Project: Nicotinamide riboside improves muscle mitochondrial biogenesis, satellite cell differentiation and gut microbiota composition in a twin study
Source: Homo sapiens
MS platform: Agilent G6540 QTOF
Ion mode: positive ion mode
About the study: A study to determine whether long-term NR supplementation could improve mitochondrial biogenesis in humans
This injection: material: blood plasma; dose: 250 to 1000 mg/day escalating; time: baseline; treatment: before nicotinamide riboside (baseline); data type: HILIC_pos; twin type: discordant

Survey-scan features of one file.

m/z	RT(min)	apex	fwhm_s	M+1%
504.209	3.59	5.3e2	4	-
262.164	3.59	5.1e2	4	-
128.071	3.59	5.0e2	5	-
996.093	3.59	4.7e2	6	-
466.585	3.59	4.4e2	9	-
786.597	3.59	4.3e2	8	-
224.128	3.59	3.9e2	7	-
383.387	3.60	1.5e3	4	-
122.081	3.60	1.4e3	4	-
542.514	3.60	7.2e2	9	-
242.222	3.60	6.7e2	5	-
758.568	3.60	6.5e2	12	58
620.441	3.60	5.9e2	7	-
472.576	3.60	5.5e2	12	-
859.571	3.60	5.2e2	7	-
265.115	3.60	4.7e2	4	-
798.780	3.60	4.2e2	9	-
794.786	3.60	4.1e2	12	-
290.905	3.60	4.0e2	6	-
206.191	3.60	4.0e2	9	-
376.298	3.61	1.8e3	10	-
408.179	3.61	8.5e2	10	-
675.672	3.61	7.4e2	7	-
520.339	3.61	5.2e2	12	-
838.644	3.61	5.0e2	16	-
525.136	3.61	4.6e2	3	-
337.142	3.62	1.6e3	12	-
196.023	3.62	1.0e3	10	-
195.185	3.62	6.2e2	41	-
347.314	3.62	5.8e2	5	-
234.222	3.62	4.9e2	10	-
184.047	3.62	4.3e2	2	-
273.739	3.62	4.3e2	6	-
222.110	3.62	4.2e2	7	-
585.476	3.62	4.1e2	14	54
759.568	3.62	3.8e2	5	-
424.363	3.63	2.4e3	52	36
318.719	3.63	8.3e2	13	-
394.649	3.63	7.7e2	14	-
796.783	3.63	5.4e2	10	-
815.716	3.63	4.5e2	11	-
346.070	3.63	4.5e2	4	-
279.029	3.63	4.0e2	9	-
380.337	3.64	1.8e3	50	-
158.154	3.64	8.7e2	5	-
322.284	3.64	7.6e2	9	-
119.090	3.64	4.9e2	10	-
541.447	3.64	4.6e2	4	-
150.128	3.64	3.9e2	5	-
227.174	3.65	1.3e3	9	-
246.784	3.65	8.2e2	19	-
226.181	3.65	7.9e2	21	-
402.097	3.65	6.6e2	9	-
170.854	3.65	6.2e2	6	-
289.293	3.65	5.7e2	24	-
196.144	3.65	5.6e2	2	-
157.135	3.65	4.8e2	7	-
484.410	3.65	4.7e2	10	-
139.051	3.65	4.2e2	8	-
338.148	3.65	4.1e2	3	-
243.206	3.65	3.9e2	8	-
557.444	3.66	6.9e2	23	-
305.044	3.66	5.8e2	10	-
385.351	3.66	4.9e2	12	-
392.651	3.66	4.4e2	10	-
377.324	3.67	1.5e3	9	-
614.483	3.67	1.4e3	59	-
333.299	3.67	7.3e2	15	-
285.299	3.67	7.1e2	11	-
244.787	3.67	6.9e2	9	-
81.988	3.67	5.7e2	21	-
59.060	3.67	4.6e2	5	-
290.285	3.67	3.8e2	11	-
273.049	3.68	1.5e3	6	22
199.063	3.68	1.0e3	6	-
375.099	3.68	7.4e2	6	-
821.707	3.68	4.5e2	13	-
226.160	3.69	1.3e3	39	-
136.112	3.69	1.0e3	5	-
181.132	3.69	5.2e2	7	-
350.112	3.69	4.6e2	6	-
114.091	3.69	4.5e2	18	-
540.446	3.70	1.7e3	50	-
527.434	3.70	1.3e3	54	-
244.192	3.70	1.0e3	23	-
282.279	3.70	7.2e2	25	-
702.535	3.70	6.4e2	21	-
242.225	3.70	4.9e2	5	-
168.123	3.70	4.2e2	12	-
600.468	3.71	1.1e3	31	-
378.325	3.71	7.6e2	26	-
300.202	3.71	5.0e2	15	-
409.371	3.72	6.9e2	31	-
162.126	3.72	4.9e2	12	-
663.453	3.73	1.8e3	31	-
375.097	3.73	6.2e2	15	-
272.236	3.73	5.6e2	7	-
109.076	3.73	5.2e2	29	-
710.206	3.74	4.3e2	38	-
213.195	3.74	4.2e2	9	-
98.919	3.74	3.9e2	18	-
422.304	3.75	5.4e2	9	-
542.104	3.75	5.3e2	4	-
283.175	3.75	5.1e2	27	-
394.646	3.75	4.3e2	8	-
664.457	3.76	9.7e2	34	-
381.341	3.76	8.4e2	13	-
615.487	3.76	6.3e2	34	-
228.196	3.77	2.3e3	20	-
147.049	3.77	8.6e2	5	-
199.130	3.77	7.3e2	7	-
156.113	3.77	4.7e2	12	-
164.074	3.78	1.5e3	6	-
483.408	3.78	1.3e3	48	-
707.491	3.78	8.6e2	21	52
237.232	3.78	6.1e2	23	-
364.306	3.78	6.0e2	8	-
224.128	3.78	4.3e2	6	-
272.128	3.78	4.3e2	8	-
243.288	3.79	9.4e2	34	-
322.286	3.79	7.9e2	10	-
316.318	3.79	6.2e2	12	-
659.513	3.79	4.8e2	23	-
243.135	3.80	8.1e2	5	-
172.098	3.80	5.4e2	7	-
350.326	3.81	2.2e3	56	-
395.356	3.81	1.1e3	48	-
469.393	3.81	7.7e2	23	-
336.313	3.82	1.1e3	37	-
212.143	3.82	1.1e3	24	-
242.219	3.82	4.0e2	6	-
136.112	3.83	1.2e3	10	-
122.096	3.83	9.1e2	13	-
312.325	3.83	9.0e2	39	-
142.097	3.83	5.5e2	7	-
208.167	3.83	4.8e2	4	-
272.233	3.83	4.7e2	5	-
428.384	3.84	6.8e2	11	-
213.197	3.84	5.9e2	7	-
210.160	3.84	5.4e2	17	-
396.357	3.84	5.3e2	16	-
454.373	3.84	4.7e2	20	-
251.157	3.84	3.9e2	6	-
408.368	3.85	2.3e3	71	-
311.313	3.85	1.1e3	19	-
285.298	3.85	6.3e2	9	-
538.536	3.85	5.5e2	6	-
242.223	3.85	5.1e2	6	-
223.216	3.85	4.3e2	26	-
214.182	3.85	4.2e2	5	-
167.154	3.85	4.1e2	8	-
96.922	3.86	7.6e2	15	-
628.498	3.86	7.1e2	29	-
422.342	3.86	4.1e2	10	-
227.173	3.87	1.3e3	9	-
384.347	3.87	1.2e3	30	-
571.461	3.87	1.0e3	20	-
498.398	3.87	5.2e2	2	-
300.200	3.87	5.0e2	6	-
208.133	3.87	4.9e2	24	-
585.478	3.87	4.7e2	9	-
155.117	3.87	4.4e2	10	-
59.060	3.87	4.1e2	7	-
145.076	3.88	4.5e2	6	-
406.200	3.88	3.8e2	13	-
644.494	3.89	7.0e2	46	37
213.144	3.89	4.6e2	8	-
153.102	3.89	3.9e2	10	-
170.130	3.89	3.8e2	5	-
229.199	3.90	5.9e2	15	-
157.170	3.90	5.8e2	16	-
281.090	3.90	4.9e2	13	-
394.317	3.90	3.8e2	4	-
468.389	3.91	2.1e3	71	-
308.294	3.91	1.6e3	26	-
239.147	3.91	7.0e2	4	-
195.148	3.91	6.4e2	19	-
924.013	3.91	4.8e2	28	-
570.457	3.92	2.2e3	71	-
363.311	3.92	6.7e2	18	-
227.154	3.92	6.1e2	6	-
351.330	3.92	5.9e2	11	-
365.345	3.92	5.7e2	10	-
222.112	3.92	5.6e2	5	-
408.329	3.92	5.1e2	6	-
701.410	3.92	4.2e2	5	-
290.285	3.92	4.0e2	4	-
114.055	3.93	8.7e2	20	-
428.336	3.93	7.6e2	30	45
262.253	3.93	6.7e2	12	-
565.567	3.93	6.2e2	9	51
257.221	3.93	6.0e2	4	-
227.211	3.93	5.6e2	4	-
732.545	3.93	4.1e2	4	-
312.159	3.94	6.3e2	10	-
363.307	3.94	6.1e2	7	-
484.409	3.94	5.3e2	4	-
139.051	3.94	4.3e2	7	-
364.341	3.95	1.6e3	42	20
358.096	3.95	5.1e2	4	-
410.347	3.95	3.9e2	7	-
280.237	3.96	4.6e2	5	-
688.519	3.96	4.4e2	22	-
454.377	3.96	4.0e2	7	-
703.539	3.96	3.9e2	5	-
452.394	3.97	2.2e3	54	-
122.061	3.97	1.2e3	5	-
193.143	3.97	6.5e2	5	-
171.148	3.97	6.0e2	12	-
217.119	3.97	5.3e2	3	-
125.107	3.98	2.3e3	51	-
496.421	3.98	2.0e3	72	-
556.442	3.98	1.6e3	35	-
316.322	3.98	7.4e2	21	-
210.158	3.98	5.0e2	6	-
680.515	3.98	4.8e2	4	-
584.474	3.99	1.2e3	32	-
322.287	3.99	7.2e2	6	-
157.170	3.99	4.0e2	4	-
658.510	4.00	8.7e2	53	-
325.201	4.00	6.5e2	2	-
300.203	4.00	5.2e2	10	-
453.344	4.01	4.3e2	13	-
288.290	4.02	2.1e3	44	-
266.222	4.02	9.8e2	18	-
530.105	4.02	5.0e2	4	-
239.150	4.03	1.0e3	12	-
391.342	4.03	6.8e2	16	-
557.444	4.03	6.8e2	14	-
333.299	4.03	6.7e2	19	-
237.233	4.03	5.9e2	24	-
454.370	4.03	5.3e2	6	-
601.470	4.03	5.2e2	25	-
199.131	4.04	6.8e2	10	-
224.130	4.04	4.9e2	4	-
356.078	4.04	4.1e2	12	-
512.416	4.05	2.0e3	56	-
242.221	4.05	7.0e2	30	-
145.986	4.05	5.0e2	9	-
257.148	4.06	1.8e3	4	-
139.123	4.06	1.6e3	16	-
273.120	4.06	1.1e3	4	-
212.143	4.07	9.7e2	8	-
158.040	4.07	6.6e2	5	-
126.109	4.07	4.4e2	6	-
158.067	4.07	4.0e2	16	-
80.948	4.08	5.6e2	11	-
702.537	4.09	5.8e2	26	-
181.167	4.10	4.4e2	4	-
322.285	4.12	6.8e2	16	-
347.315	4.12	4.8e2	43	-
280.237	4.12	4.3e2	8	-
356.074	4.12	4.0e2	4	-
124.087	4.14	2.2e3	48	-
628.503	4.14	6.5e2	7	-
410.345	4.14	4.5e2	5	-
300.203	4.14	4.2e2	7	-
143.118	4.15	1.2e3	24	-
497.424	4.15	6.6e2	20	-
196.128	4.15	5.1e2	4	-
151.096	4.16	2.1e3	67	-
146.092	4.16	1.1e3	3	-
212.146	4.16	1.1e3	10	-
234.222	4.16	5.5e2	14	-
152.070	4.16	5.3e2	5	-
145.985	4.16	5.3e2	12	-
623.344	4.16	4.0e2	4	-
679.511	4.17	9.3e2	20	48
243.288	4.17	9.2e2	9	-
382.380	4.17	5.3e2	10	-
243.207	4.17	4.9e2	35	-
109.076	4.18	6.9e2	4	-
585.477	4.18	4.9e2	10	-
114.092	4.18	4.8e2	11	-
181.170	4.18	4.4e2	4	-
169.134	4.19	5.1e2	6	-
428.385	4.19	4.9e2	9	-
498.405	4.19	4.5e2	9	-
170.129	4.19	3.9e2	13	-
332.151	4.20	1.5e3	4	-
156.114	4.20	6.5e2	3	-
537.536	4.21	1.1e3	11	-
193.143	4.21	7.7e2	10	-
280.237	4.21	5.3e2	4	-
792.531	4.21	4.0e2	4	-
256.175	4.22	6.6e2	6	-
446.136	4.22	4.8e2	5	-
365.343	4.22	4.8e2	6	-
174.125	4.23	1.1e3	4	-
378.323	4.23	7.4e2	14	-
155.117	4.23	6.6e2	20	-
237.170	4.23	6.3e2	7	-
295.212	4.23	6.1e2	5	-
496.341	4.23	5.9e2	11	45
466.224	4.23	4.3e2	4	-
344.227	4.23	4.3e2	7	-
131.048	4.24	2.1e3	4	-
210.050	4.24	8.5e2	4	-
828.533	4.24	8.0e2	3	68
243.137	4.24	5.5e2	6	-
111.091	4.24	4.9e2	12	-
406.204	4.24	4.4e2	5	-
213.145	4.24	3.8e2	6	-
149.060	4.25	1.4e3	4	-
103.054	4.25	1.0e3	4	-
513.419	4.25	7.1e2	24	-
266.105	4.25	4.8e2	7	-
224.177	4.25	4.6e2	6	-
184.143	4.25	4.3e2	15	-
312.158	4.26	8.8e2	7	-
195.148	4.26	6.1e2	4	-
196.144	4.26	5.1e2	15	-
410.347	4.26	4.4e2	8	-
89.060	4.26	3.9e2	15	-
541.449	4.27	7.4e2	39	-
308.270	4.27	5.8e2	7	-
185.164	4.27	4.3e2	8	-
384.347	4.28	1.1e3	24	-
168.122	4.28	9.4e2	21	-
153.103	4.28	7.9e2	8	-
392.288	4.28	5.4e2	9	-
385.349	4.28	5.1e2	10	-
659.513	4.28	5.0e2	35	-
257.222	4.28	4.9e2	27	-
150.110	4.28	4.7e2	8	-
139.050	4.28	4.5e2	7	-
440.378	4.28	4.2e2	6	-
129.102	4.29	1.2e3	4	-
243.134	4.29	7.5e2	9	-
230.174	4.29	3.9e2	4	-
142.097	4.30	7.9e2	8	-
199.129	4.30	6.8e2	7	-
428.019	4.30	6.8e2	2	-
338.147	4.30	5.5e2	4	-
412.043	4.30	4.8e2	4	-
368.079	4.31	1.4e3	3	-
172.098	4.31	9.3e2	4	-
316.320	4.31	6.1e2	9	-
181.132	4.31	6.0e2	4	-
521.155	4.31	5.7e2	2	-
209.138	4.31	5.0e2	4	-
495.234	4.31	4.6e2	3	-
226.159	4.32	9.8e2	31	-
794.547	4.32	8.4e2	5	-
394.162	4.32	7.3e2	7	-
290.106	4.32	4.2e2	5	-
283.174	4.32	3.9e2	3	-
212.143	4.33	1.1e3	8	-
372.345	4.33	6.7e2	6	-
111.091	4.33	4.7e2	5	-
337.143	4.34	1.5e3	15	21
158.084	4.34	9.7e2	5	-
432.122	4.34	9.5e2	4	-
227.170	4.34	8.4e2	4	-
281.115	4.34	7.1e2	4	-
237.232	4.34	4.8e2	9	-
594.149	4.34	3.8e2	2	-
249.061	4.35	2.3e3	4	19
115.054	4.35	2.0e3	4	-
142.066	4.35	1.5e3	4	-
375.098	4.35	1.2e3	6	-
688.170	4.35	1.1e3	3	-
218.093	4.35	8.1e2	2	-
160.076	4.35	6.6e2	3	-
568.232	4.35	5.6e2	3	-
795.554	4.35	4.9e2	7	-
234.223	4.35	4.3e2	10	-
192.066	4.36	1.8e3	4	-
170.060	4.36	1.5e3	4	-
117.058	4.36	1.4e3	4	-
157.076	4.36	1.0e3	4	-
475.134	4.36	8.5e2	4	-
702.165	4.36	7.5e2	3	-
867.544	4.36	7.5e2	4	55
162.125	4.36	7.1e2	9	-
196.024	4.36	7.0e2	5	-
247.050	4.36	6.2e2	3	-
346.073	4.36	6.1e2	4	-
208.134	4.36	6.0e2	13	-
346.155	4.36	5.8e2	2	-
870.276	4.36	5.5e2	2	-
491.108	4.36	5.2e2	3	-
405.148	4.37	2.3e3	2	-
249.134	4.37	1.0e3	4	-
541.232	4.37	9.2e2	2	-
265.037	4.37	8.8e2	3	-
502.088	4.37	8.1e2	3	-
408.179	4.37	7.6e2	9	-
446.132	4.37	7.0e2	5	-
684.197	4.37	6.6e2	3	-
520.056	4.37	6.0e2	4	-
145.098	4.37	6.0e2	5	-
440.382	4.37	5.0e2	7	-
598.256	4.37	4.6e2	4	-
115.087	4.38	2.0e3	4	-
391.284	4.38	1.4e3	36	-
114.056	4.38	1.2e3	20	-
518.064	4.38	5.4e2	2	-
350.111	4.38	5.2e2	4	-
59.073	4.38	4.9e2	5	-
